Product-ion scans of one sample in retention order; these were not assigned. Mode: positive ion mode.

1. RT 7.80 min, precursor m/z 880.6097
880.6096,100%; 877.6089,6%; 877.3533,8%; 877.2683,6%
876.9442,11%; 876.6072,11%; 862.6002,7%; 862.2675,8%
861.9322,19%; 861.5958,42%; 861.2630,63%; 860.9268,46%
860.5902,8%; 860.3401,5%; 860.2499,9%; 860.0884,7%
859.8274,6%; 849.0778,5%; 842.2520,6%; 841.9131,7%
841.5848,8%; 840.8240,7%; 838.3190,9%; 838.0646,8%
837.8162,7%; 837.5741,7%; 837.3262,6%; 836.5742,7%
811.3027,7%; 797.0486,5%; 768.2772,5%; 768.0272,6%
767.7796,8%; 753.5107,6%; 268.9797,6%; 217.0817,5%

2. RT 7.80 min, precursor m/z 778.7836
778.7862,100%; 776.5204,14%; 776.2767,9%; 776.0242,9%
775.8914,6%; 775.7701,10%; 775.5199,8%; 775.2853,7%
768.2747,12%; 768.0189,10%; 767.7762,19%; 767.5264,14%
761.5169,11%; 759.0120,5%; 758.0120,14%; 757.7528,7%
743.2617,5%; 735.7560,8%; 732.2468,6%; 583.3889,5%
524.3163,16%; 513.0069,6%; 467.2973,6%; 435.2777,5%
268.9825,10%; 254.9631,6%; 184.8660,6%

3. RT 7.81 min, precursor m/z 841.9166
841.9171,100%; 839.5475,2%; 839.2971,2%; 839.0422,1%
838.8115,2%; 838.5716,2%; 838.3158,4%; 838.0689,3%
826.5693,2%; 826.3167,2%; 826.0655,2%; 825.8146,2%
823.8031,2%; 823.5584,3%; 823.3055,2%; 823.0593,2%
822.5720,2%; 822.3085,2%; 804.3016,1%; 802.0394,2%
801.7842,2%; 797.5486,2%; 797.2973,3%; 797.0505,5%
796.8007,5%; 796.5527,2%; 795.5452,1%; 793.5383,2%
782.7916,2%; 782.5502,2%; 782.2921,3%; 768.0318,2%
767.7745,2%; 496.3247,1%; 467.3042,2%; 186.0988,2%

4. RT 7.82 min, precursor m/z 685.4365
685.4354,100%; 648.3630,1%; 647.3635,2%; 608.4266,1%
520.2583,1%; 519.2553,3%; 268.9783,1%; 214.9425,1%
186.9740,1%; 184.8638,1%; 175.0079,1%; 172.9515,1%
104.9555,2%

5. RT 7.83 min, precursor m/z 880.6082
880.6105,100%; 878.3510,6%; 877.8521,7%; 877.3412,5%
877.2742,8%; 876.9453,18%; 876.6133,10%; 862.5908,7%
862.2686,7%; 861.9341,23%; 861.5966,55%; 861.2637,75%
861.1115,5%; 860.9272,61%; 860.5835,11%; 860.3328,8%
860.2645,7%; 860.0798,9%; 859.8321,5%; 859.5904,6%
841.9100,6%; 841.5836,14%; 840.8223,6%; 838.5614,8%
838.3126,7%; 838.0733,8%; 837.8146,7%; 837.5700,8%
837.3337,6%; 837.0692,7%; 834.8101,5%; 834.3137,6%
797.0525,6%; 796.7889,5%; 768.0298,5%; 767.5236,5%

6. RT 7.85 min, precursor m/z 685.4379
685.4364,100%; 683.4492,1%; 683.3571,1%; 647.3578,1%
520.2657,1%; 519.2578,4%; 186.9697,1%; 176.0395,1%
104.9560,1%

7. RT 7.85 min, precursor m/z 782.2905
782.2903,100%; 780.7780,5%; 780.7039,3%; 780.5627,76%
780.2771,14%; 780.1024,3%; 780.0261,18%; 779.7750,24%
779.7127,3%; 779.5338,24%; 779.2842,31%; 779.0367,34%
778.8835,6%; 778.7853,35%; 778.5330,21%; 769.0199,4%
768.7789,7%; 768.5246,12%; 768.2790,29%; 768.0307,44%
767.7790,52%; 767.5290,25%; 753.5067,3%; 753.0129,4%
743.4935,4%; 743.2407,4%; 743.0080,3%; 735.7495,4%
538.3301,4%; 525.3516,3%; 524.3123,6%; 493.3234,3%
473.9750,4%; 268.9857,3%; 116.1104,3%; 104.9559,3%

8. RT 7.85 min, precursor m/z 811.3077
811.3102,64%; 809.5377,8%; 809.0385,7%; 808.7875,6%
808.5587,14%; 808.3132,14%; 808.0583,14%; 807.9046,9%
807.8073,11%; 807.5551,11%; 797.5418,8%; 797.3024,15%
797.0491,23%; 796.8014,21%; 796.5485,14%; 794.0367,7%
793.7924,8%; 793.5478,14%; 793.2946,17%; 791.0258,7%
790.7802,12%; 782.5432,7%; 782.2921,9%; 779.0411,7%
778.7806,8%; 778.5267,7%; 769.0252,8%; 768.7719,7%
768.5303,27%; 768.2796,59%; 768.0289,100%; 767.7789,93%
767.5275,58%; 753.5105,12%; 753.2710,11%; 753.0198,7%

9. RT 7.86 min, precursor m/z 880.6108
880.6115,100%; 878.3585,5%; 877.5947,6%; 877.2936,7%
876.9380,13%; 876.6089,9%; 863.5951,6%; 863.3535,7%
862.8398,6%; 862.5908,5%; 862.2673,10%; 861.9303,24%
861.6017,43%; 861.2664,54%; 860.9337,53%; 860.5970,6%
860.2565,4%; 860.0788,6%; 859.8309,4%; 844.5803,5%
841.9235,7%; 841.5764,6%; 841.0721,4%; 840.8260,6%
840.5802,7%; 838.3190,6%; 837.8246,8%; 837.5754,8%
837.3233,5%; 837.0748,6%; 833.5820,7%; 826.3236,4%
797.3072,6%; 797.0491,5%; 796.7929,4%; 254.9638,5%

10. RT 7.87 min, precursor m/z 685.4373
685.4371,100%; 647.3667,1%; 608.4241,1%; 520.2614,1%
519.2581,4%; 268.9799,1%; 186.9700,1%; 184.8670,1%
172.9525,1%; 104.9563,1%

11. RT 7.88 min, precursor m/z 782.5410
782.5419,100%; 781.0121,3%; 780.7618,4%; 780.7125,2%
780.5620,67%; 780.2787,11%; 780.0281,21%; 779.9221,3%
779.7759,20%; 779.7222,3%; 779.5355,20%; 779.2910,26%
779.0371,36%; 778.8745,3%; 778.7869,28%; 778.5310,6%
768.7828,9%; 768.5294,14%; 768.2802,22%; 768.0300,37%
767.9232,3%; 767.7776,48%; 767.5287,37%; 767.2809,2%
764.7776,3%; 753.5093,5%; 735.7516,3%; 735.4933,3%
538.3347,3%; 524.3123,3%; 493.3255,2%; 438.2787,2%
409.2578,3%; 157.0946,3%

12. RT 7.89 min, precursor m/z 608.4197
608.4198,100%; 605.5494,2%; 527.4006,2%; 268.9828,3%
235.9706,2%; 228.9625,5%; 209.9256,2%; 186.9716,12%
175.0068,2%; 172.9535,3%; 104.9555,11%

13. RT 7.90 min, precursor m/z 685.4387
685.4377,100%; 683.4273,1%; 608.4164,1%; 520.2590,1%
519.2552,3%; 268.9809,1%; 228.9623,1%; 186.9704,2%
184.8625,1%; 104.9569,1%

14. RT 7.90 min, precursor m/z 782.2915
782.2899,100%; 780.7698,4%; 780.5626,43%; 780.2779,7%
780.0308,16%; 779.7764,25%; 779.5342,26%; 779.2865,25%
779.0380,45%; 778.7847,38%; 778.7085,2%; 778.5346,18%
769.0305,5%; 768.7754,7%; 768.5331,15%; 768.2815,24%
768.2103,3%; 768.0281,35%; 767.7789,54%; 767.5281,31%
758.0056,3%; 753.5204,4%; 753.2717,3%; 753.0300,3%
743.5096,4%; 743.2460,3%; 612.9178,3%; 583.3875,3%
554.8694,3%; 554.3694,3%; 524.3160,4%; 496.3281,4%
493.3228,3%; 473.9773,2%; 268.9798,2%; 254.9649,2%

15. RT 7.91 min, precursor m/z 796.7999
796.8024,100%; 795.0332,7%; 794.7975,9%; 794.5366,27%
794.2934,27%; 794.0454,33%; 793.7976,26%; 793.5504,85%
793.2961,50%; 793.0479,28%; 783.2902,9%; 783.0435,17%
782.7876,27%; 782.5412,46%; 782.2909,52%; 782.1279,7%
782.0374,16%; 779.5278,21%; 779.2906,18%; 779.0361,23%
778.7834,21%; 778.5373,15%; 768.0295,14%; 767.7762,9%
767.5161,7%; 758.0042,12%; 754.5121,10%; 754.2647,10%
754.0246,20%; 753.7682,37%; 753.5166,38%; 753.2715,52%
753.0178,28%; 268.9843,7%; 254.9660,7%; 186.9725,8%

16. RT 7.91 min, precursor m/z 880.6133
880.6154,100%; 877.8438,5%; 877.5995,6%; 877.3595,5%
877.2847,4%; 876.9484,10%; 876.5865,3%; 863.5964,4%
863.3452,5%; 862.8367,5%; 862.5978,8%; 862.2622,6%
861.9353,20%; 861.5992,32%; 861.2650,48%; 860.9311,51%
860.5894,6%; 860.2574,7%; 860.0866,3%; 849.0889,3%
842.2518,5%; 841.9030,3%; 841.3189,3%; 841.0836,5%
840.8244,5%; 838.0708,6%; 837.8222,8%; 837.5747,10%
837.0803,4%; 833.8173,3%; 796.5426,4%; 793.5517,3%
768.2839,4%; 768.0300,4%; 767.7761,5%; 753.5204,3%

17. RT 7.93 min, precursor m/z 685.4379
685.4370,100%; 520.2645,1%; 519.2592,3%; 268.9826,1%
186.9664,1%; 172.9492,1%; 104.9556,1%; 64.9357,1%

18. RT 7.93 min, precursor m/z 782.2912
782.2897,100%; 780.7766,5%; 780.5581,30%; 780.2826,16%
780.0259,20%; 779.7792,20%; 779.5327,27%; 779.2855,27%
779.1198,3%; 779.0372,45%; 778.8947,3%; 778.7834,36%
778.5312,17%; 769.0275,5%; 768.7773,6%; 768.5312,12%
768.2816,20%; 768.1302,3%; 768.0283,37%; 767.7816,47%
767.5262,31%; 758.0225,2%; 753.2674,4%; 746.5074,3%
728.4919,3%; 721.4842,3%; 554.3690,3%; 532.0153,2%
496.8247,3%; 496.3241,3%; 438.2816,3%; 409.2560,3%
228.9625,3%; 186.9695,4%

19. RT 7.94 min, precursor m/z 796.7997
796.8030,100%; 794.9324,6%; 794.7986,11%; 794.5386,15%
794.2864,21%; 794.0502,32%; 793.8002,29%; 793.5486,54%
793.2975,59%; 793.1305,7%; 793.0463,23%; 783.5312,7%
783.0400,14%; 782.7905,17%; 782.5439,42%; 782.2916,53%
782.0380,30%; 781.9404,8%; 780.0314,12%; 779.7814,9%
779.5377,16%; 779.2912,16%; 779.0400,30%; 778.7943,27%
778.5356,14%; 768.0296,11%; 767.7757,14%; 767.5195,8%
754.0237,15%; 753.7723,28%; 753.5229,38%; 753.2681,38%
753.0105,12%; 750.2623,7%; 670.4581,6%; 454.9663,6%

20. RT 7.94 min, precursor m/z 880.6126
880.6140,100%; 877.8504,5%; 877.6022,4%; 877.3671,5%
877.2814,5%; 876.9419,10%; 876.6164,8%; 863.5935,4%
863.3373,5%; 863.1000,6%; 862.8411,5%; 862.5815,4%
862.2661,10%; 861.9349,15%; 861.6035,30%; 861.2675,57%
860.9306,47%; 860.5958,8%; 860.3243,4%; 860.2611,6%
845.0756,4%; 841.9187,5%; 841.5800,7%; 841.3230,4%
841.0816,5%; 838.3183,8%; 838.0735,7%; 837.8164,5%
837.3238,9%; 837.0827,4%; 833.5690,6%; 796.7958,6%
782.2884,4%; 753.2806,4%; 685.4373,4%; 186.9711,5%

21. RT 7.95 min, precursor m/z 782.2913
782.2891,100%; 780.7787,3%; 780.5592,23%; 780.2828,8%
780.1221,2%; 780.0288,16%; 779.7807,26%; 779.5337,28%
779.2905,26%; 779.0388,36%; 778.7852,40%; 778.5373,18%
768.7728,5%; 768.5333,14%; 768.2831,25%; 768.0321,43%
767.7777,33%; 767.5300,29%; 758.0254,2%; 753.5250,3%
753.2720,5%; 753.0051,2%; 743.4957,2%; 736.0022,2%
699.4800,3%; 670.4489,2%; 583.9034,2%; 496.3233,3%
409.2553,2%; 268.9812,3%; 228.9621,3%; 186.9708,2%
116.1089,2%; 104.9563,2%

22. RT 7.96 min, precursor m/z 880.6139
880.6137,100%; 878.8227,4%; 877.8342,5%; 877.5988,6%
877.3528,6%; 877.2772,4%; 877.0975,5%; 876.9495,13%
876.6160,10%; 863.5934,4%; 863.3444,4%; 863.0930,5%
862.6050,4%; 862.2689,9%; 861.9321,18%; 861.5986,50%
861.2647,59%; 860.9309,53%; 860.5930,6%; 859.0955,4%
841.9279,5%; 841.5854,8%; 841.0757,6%; 840.8328,6%
838.5665,6%; 838.3192,6%; 838.0723,9%; 837.8321,6%
837.5720,6%; 837.3269,3%; 837.0678,6%; 796.5577,3%
612.4051,4%; 496.3325,3%; 438.2829,3%; 186.9701,3%

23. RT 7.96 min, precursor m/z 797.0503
797.0531,100%; 795.5333,9%; 794.7299,9%; 794.5742,30%
794.2955,17%; 794.0451,27%; 793.7974,37%; 793.5509,57%
793.2971,41%; 793.0394,6%; 783.0385,16%; 782.7922,27%
782.5422,37%; 782.2913,46%; 782.0430,37%; 781.9442,6%
781.5309,7%; 779.7696,9%; 779.5390,12%; 779.2906,15%
779.0405,23%; 778.7895,23%; 778.5418,16%; 768.5244,9%
768.0386,10%; 767.7810,10%; 767.5322,7%; 758.0031,6%
757.7634,7%; 757.5174,8%; 754.0193,11%; 753.7730,24%
753.5231,37%; 753.2700,34%; 753.0198,27%; 268.9812,6%

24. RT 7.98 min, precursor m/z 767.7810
767.7791,100%; 765.5125,2%; 765.3046,1%; 765.0276,2%
764.7654,2%; 764.5194,2%; 757.5169,2%; 754.0247,3%
753.7646,5%; 753.5180,9%; 753.2714,6%; 753.0203,6%
747.2571,2%; 747.0131,1%; 728.5053,1%; 724.7529,1%
721.4953,2%; 699.9679,1%; 686.4437,6%; 685.4360,17%
641.4320,2%; 612.4101,3%; 554.3718,2%; 525.8508,2%
525.3522,2%; 519.2565,2%; 473.9760,2%; 454.9602,2%
438.2785,2%; 416.2635,2%; 409.2602,2%; 357.8896,1%
268.9826,2%; 228.9625,2%; 186.9701,2%; 102.0913,2%

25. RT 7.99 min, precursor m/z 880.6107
880.6116,100%; 878.0999,4%; 877.6046,8%; 877.2738,5%
877.0956,4%; 876.9484,7%; 876.6082,9%; 876.2759,4%
863.5876,4%; 863.0934,10%; 862.8445,3%; 862.5969,5%
862.2708,8%; 861.9380,21%; 861.6010,39%; 861.2632,67%
860.9314,48%; 860.5782,7%; 860.2631,5%; 842.2518,4%
841.9216,3%; 841.8204,3%; 840.8271,4%; 838.5741,6%
838.3126,4%; 838.0716,5%; 837.8253,9%; 837.5714,8%
812.5514,3%; 797.0559,4%; 795.5704,3%; 782.3007,3%
768.0279,5%; 767.5271,4%; 753.5158,3%; 228.9623,3%

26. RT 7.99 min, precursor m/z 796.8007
796.8028,100%; 795.0406,7%; 794.9316,7%; 794.5735,45%
794.2950,13%; 794.1346,7%; 794.0437,34%; 793.7986,43%
793.5482,69%; 793.2980,58%; 793.0472,18%; 783.2963,8%
783.0424,12%; 782.7914,29%; 782.5391,41%; 782.2901,37%
782.0376,22%; 780.0263,8%; 779.7807,11%; 779.5345,9%
779.2876,22%; 779.0422,31%; 778.7866,32%; 778.5297,11%
768.2884,7%; 768.0335,15%; 767.7776,14%; 767.5355,12%
757.7574,7%; 754.2689,7%; 754.0362,7%; 753.7760,21%
753.5192,33%; 753.2729,30%; 753.0181,27%; 524.3130,8%

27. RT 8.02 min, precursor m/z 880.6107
880.6116,100%; 878.1043,3%; 877.5984,4%; 877.2750,4%
877.0980,3%; 876.9378,12%; 876.6096,6%; 863.5905,3%
863.3381,6%; 863.0950,4%; 862.6043,7%; 862.2690,11%
861.9346,20%; 861.5973,41%; 861.2635,58%; 860.9265,48%
860.5909,4%; 860.2615,3%; 844.5828,3%; 841.5744,5%
840.5884,3%; 838.5691,5%; 838.3114,4%; 838.0737,7%
837.8149,9%; 837.5654,10%; 837.0732,4%; 823.5646,4%
815.5547,4%; 797.2988,3%; 795.5799,5%; 793.2874,3%
782.5370,3%; 768.2817,4%; 767.5289,4%; 753.2659,3%

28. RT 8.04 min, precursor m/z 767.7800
767.7799,100%; 765.5056,3%; 765.2709,2%; 764.9079,2%
764.7847,2%; 764.5261,2%; 754.0281,4%; 753.7689,4%
753.5179,9%; 753.2721,9%; 753.0217,4%; 747.2545,1%
746.7565,2%; 728.4971,2%; 721.7307,1%; 721.2370,1%
687.4470,3%; 686.4421,7%; 685.4366,15%; 670.9584,1%
670.4607,2%; 641.4342,2%; 612.9139,1%; 612.4111,1%
583.8946,2%; 583.3901,2%; 554.8656,1%; 554.3672,2%
532.0210,2%; 525.3463,2%; 519.2503,2%; 496.3310,2%
438.2802,3%; 409.2583,2%; 389.2420,2%; 186.9692,1%

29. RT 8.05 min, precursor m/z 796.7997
796.8005,81%; 794.7676,6%; 794.5794,100%; 794.2907,19%
794.0441,22%; 793.7977,38%; 793.5468,62%; 793.2936,46%
793.1539,9%; 793.0472,32%; 783.2916,5%; 783.0427,12%
782.7944,21%; 782.5402,39%; 782.2900,37%; 782.0372,21%
780.0318,8%; 779.7753,14%; 779.5415,9%; 779.2883,13%
779.0413,22%; 778.7892,23%; 778.5383,16%; 768.2794,5%
768.0242,9%; 767.7776,10%; 767.5305,6%; 758.5104,5%
757.7671,7%; 754.0290,10%; 753.7686,21%; 753.5228,17%
753.2718,33%; 753.0162,19%; 525.3228,5%; 186.9696,7%

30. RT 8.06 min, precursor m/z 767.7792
767.7791,100%; 765.7814,1%; 765.4994,1%; 765.2726,1%
765.0237,2%; 764.7704,1%; 764.5226,2%; 764.2740,2%
754.0206,2%; 753.7704,3%; 753.5185,9%; 753.2682,11%
753.0189,4%; 750.7620,1%; 747.2509,2%; 746.9957,2%
728.5041,2%; 687.4384,2%; 686.4405,6%; 685.4390,16%
554.3683,2%; 525.8439,1%; 525.3524,2%; 512.6690,1%
496.8256,1%; 474.3066,2%; 467.3020,2%; 415.9311,1%
409.2541,3%; 186.9715,2%; 117.0569,1%; 102.0898,1%
87.0056,1%

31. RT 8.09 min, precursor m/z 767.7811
767.7790,100%; 765.5175,2%; 765.4297,2%; 765.3258,1%
764.7686,2%; 764.5244,2%; 754.0242,2%; 753.7700,6%
753.5182,7%; 753.2720,11%; 753.0201,5%; 750.4980,1%
747.0085,2%; 729.0078,1%; 724.7450,2%; 721.4937,2%
687.4464,2%; 686.4438,7%; 685.4392,15%; 671.4578,1%
670.4691,2%; 612.4158,1%; 583.3850,1%; 554.3739,2%
525.3466,2%; 474.3091,2%; 467.3024,2%; 438.2836,2%
435.2767,2%; 409.2576,3%; 268.9803,1%; 102.0916,2%

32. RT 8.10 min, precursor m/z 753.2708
753.2682,100%; 751.5131,7%; 751.2501,4%; 751.0944,5%
751.0127,5%; 750.9157,5%; 750.7572,8%; 750.7084,7%
750.5024,5%; 750.2592,7%; 750.0065,7%; 736.0041,7%
735.7435,4%; 732.7364,4%; 732.4910,5%; 723.5035,4%
713.9872,5%; 710.9785,5%; 710.7384,4%; 710.4843,9%
699.9783,4%; 687.4471,7%; 686.4398,17%; 685.4355,35%
583.3962,6%; 519.2581,10%; 512.6683,4%; 493.6541,4%
467.3019,6%; 435.2784,6%; 415.9323,3%; 409.2550,5%
342.2074,4%; 268.9846,5%; 186.9718,5%; 88.0736,7%

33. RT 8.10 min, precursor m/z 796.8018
796.8016,100%; 795.0316,8%; 794.7925,12%; 794.5776,68%
794.2969,19%; 794.1568,8%; 794.0488,30%; 793.7958,53%
793.5452,76%; 793.2992,64%; 793.0492,31%; 783.0366,14%
782.7917,36%; 782.5402,52%; 782.2903,53%; 782.0331,23%
780.5222,8%; 780.2867,11%; 780.0266,15%; 779.7789,12%
779.5347,12%; 779.2873,18%; 779.0335,23%; 778.7847,30%
778.5309,15%; 768.5319,7%; 768.0348,13%; 767.7767,16%
767.5380,9%; 757.7633,8%; 754.0173,14%; 753.7646,17%
753.5204,28%; 753.2684,38%; 753.0190,29%; 554.3702,7%

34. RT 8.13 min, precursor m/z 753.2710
753.2688,100%; 751.5137,5%; 751.1069,5%; 750.7660,6%
750.7052,6%; 750.5155,17%; 750.2637,13%; 750.1512,4%
750.0082,10%; 737.5040,4%; 735.7530,8%; 735.4977,5%
734.9039,5%; 732.4952,5%; 714.2256,5%; 713.9918,8%
713.7225,6%; 710.7364,6%; 710.2284,8%; 687.4585,5%
686.4412,19%; 685.4359,45%; 641.4409,4%; 612.4121,6%
554.3696,5%; 551.6974,5%; 519.2568,7%; 496.8226,4%
467.8165,4%; 467.3074,4%; 454.9614,6%; 435.2820,5%
357.8828,4%; 254.9669,5%; 186.9683,4%; 88.0742,6%

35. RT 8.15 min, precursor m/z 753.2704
753.2686,100%; 751.5034,6%; 751.0184,6%; 750.7700,6%
750.6979,5%; 750.5075,16%; 750.2543,15%; 750.0064,14%
737.0783,4%; 736.2407,4%; 735.9994,4%; 732.2474,4%
723.2943,8%; 721.2823,4%; 713.9882,5%; 713.7400,6%
710.4799,8%; 710.2324,6%; 686.4435,26%; 685.4400,62%
670.4449,5%; 612.4104,6%; 583.8927,5%; 554.3683,6%
519.2615,13%; 512.6667,5%; 438.2846,5%; 435.2805,5%
409.7572,4%; 396.9221,4%; 268.9819,5%; 254.9652,7%
186.9702,6%; 186.0996,4%; 175.0058,6%; 172.9570,6%

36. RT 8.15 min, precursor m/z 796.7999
796.8041,100%; 794.7853,11%; 794.5749,49%; 794.2956,34%
794.0455,29%; 793.7994,42%; 793.5479,82%; 793.2957,66%
793.0442,27%; 792.9485,7%; 783.3076,9%; 783.0336,14%
782.7900,33%; 782.5430,49%; 782.2912,46%; 782.0406,33%
781.7331,9%; 781.3421,10%; 780.0362,6%; 779.7827,9%
779.5320,13%; 779.2859,10%; 779.0367,23%; 778.7892,22%
778.5308,11%; 768.2833,13%; 768.0241,11%; 767.7726,12%
767.5259,10%; 758.0106,6%; 757.7515,7%; 754.0280,12%
753.7689,13%; 753.5231,32%; 753.2679,35%; 753.0167,21%

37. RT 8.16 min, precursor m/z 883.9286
881.9486,8%; 881.6138,15%; 881.2821,40%; 880.9471,76%
880.6116,100%; 880.2764,63%; 879.9424,5%; 863.3370,3%
863.0983,3%; 862.6041,4%; 862.2686,9%; 861.9309,20%
861.5999,54%; 861.2643,67%; 860.9298,59%; 841.0768,5%
838.5669,4%; 838.0678,3%; 837.8193,4%; 837.5759,3%
837.3156,4%; 825.8249,3%; 767.7794,5%

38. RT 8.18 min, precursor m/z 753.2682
753.2678,100%; 750.9057,5%; 750.7555,9%; 750.5052,12%
750.2619,12%; 750.0175,9%; 737.5060,3%; 735.9963,6%
735.7560,3%; 723.2861,4%; 721.4897,4%; 714.2426,3%
710.4768,5%; 699.7224,4%; 687.4481,5%; 686.4413,31%
685.4378,56%; 670.4531,3%; 612.4132,5%; 554.3731,4%
520.2571,4%; 519.2574,6%; 496.3290,5%; 473.9778,3%
454.9677,4%; 438.2744,3%; 409.2593,3%; 380.2344,3%
377.2278,3%; 351.2112,3%; 268.9807,4%; 254.9624,5%
240.9499,3%; 172.9561,4%; 132.9541,3%; 88.0731,8%

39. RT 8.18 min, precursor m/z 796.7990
796.7987,100%; 795.0289,8%; 794.7841,8%; 794.5790,34%
794.5383,27%; 794.2887,20%; 794.0424,24%; 793.7998,39%
793.5463,60%; 793.2963,61%; 793.1465,6%; 793.0465,22%
783.0433,13%; 782.7923,23%; 782.5419,38%; 782.2859,41%
782.0399,20%; 781.7480,5%; 780.0284,8%; 779.7840,9%
779.5286,13%; 779.2906,14%; 779.0353,23%; 778.7839,22%
778.5328,15%; 768.0219,10%; 767.7832,12%; 767.5327,9%
757.7628,8%; 757.5035,7%; 754.0162,5%; 753.7678,15%
753.5170,25%; 753.2654,28%; 753.0186,20%; 268.9807,5%

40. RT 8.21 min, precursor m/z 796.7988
796.8007,100%; 795.0455,10%; 794.7868,17%; 794.5626,32%
794.2890,30%; 794.1222,8%; 794.0463,31%; 793.7990,55%
793.7026,8%; 793.5475,81%; 793.2947,69%; 793.0454,33%
783.5369,10%; 783.2839,8%; 783.0369,13%; 782.7944,25%
782.5446,59%; 782.2910,52%; 782.0389,40%; 780.0261,10%
779.7781,8%; 779.5254,10%; 779.2830,20%; 779.0353,25%
778.7856,25%; 778.5345,21%; 768.0287,13%; 767.7737,20%
758.0228,10%; 757.7646,8%; 754.0122,9%; 753.7739,14%
753.5184,28%; 753.2702,36%; 753.0146,16%; 473.9709,8%

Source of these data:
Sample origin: Paenibacillus
MS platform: impact HD
Run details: medium: Nutrient Broth; treatment: coffee extract; time: 96 h; material: bacterial culture extract
Study: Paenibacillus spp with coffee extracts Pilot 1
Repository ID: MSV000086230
